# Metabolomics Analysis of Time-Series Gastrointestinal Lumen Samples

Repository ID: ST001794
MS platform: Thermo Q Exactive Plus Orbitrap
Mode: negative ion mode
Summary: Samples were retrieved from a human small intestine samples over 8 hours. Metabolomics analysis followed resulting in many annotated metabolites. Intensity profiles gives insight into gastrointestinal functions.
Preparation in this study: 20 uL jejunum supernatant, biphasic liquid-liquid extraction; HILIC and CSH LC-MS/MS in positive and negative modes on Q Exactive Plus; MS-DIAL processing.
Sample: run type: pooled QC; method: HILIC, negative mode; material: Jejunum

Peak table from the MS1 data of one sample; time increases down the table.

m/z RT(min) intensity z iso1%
489.145 9.06 2.2e5 - -
115.038 9.06 2.0e5 - -
475.165 9.06 1.9e5 - -
87.007 9.06 1.9e5 - -
533.170 9.06 1.5e5 - -
533.135 9.06 1.4e5 1 25
371.118 9.06 1.4e5 - -
705.205 9.06 1.3e5 1 41
505.176 9.06 1.3e5 - -
325.113 9.06 1.1e5 - -
73.028 9.07 6.8e5 1 2
97.028 9.07 6.3e5 1 4
96.778 9.07 4.7e5 - -
113.023 9.07 4.4e5 - -
263.076 9.07 4.1e5 1 17
491.160 9.07 3.6e5 1 22
96.780 9.07 2.4e5 - -
323.097 9.07 2.4e5 1 13
131.033 9.07 1.4e5 - -
85.277 9.07 1.3e5 - -
637.182 9.07 9.7e4 - -
105.018 9.08 2.8e5 - -
134.044 9.08 1.9e5 - -
329.108 9.09 1.7e5 - -
448.137 9.09 1.2e5 - -
729.229 9.09 1.0e5 - -
575.181 9.09 9.7e4 - -
305.050 9.09 9.2e4 - -
131.045 9.10 2.5e5 - -
134.044 9.10 2.9e5 - -
132.866 9.10 2.7e5 - -
332.145 9.11 1.2e5 - -
119.034 9.11 1.1e5 - -
273.120 9.12 2.0e5 - -
318.129 9.12 9.3e4 - -
101.023 9.13 5.4e5 - -
131.045 9.13 4.0e5 1 5
65.013 9.13 1.3e5 - -
473.198 9.15 2.3e5 1 20
232.093 9.15 2.2e5 1 11
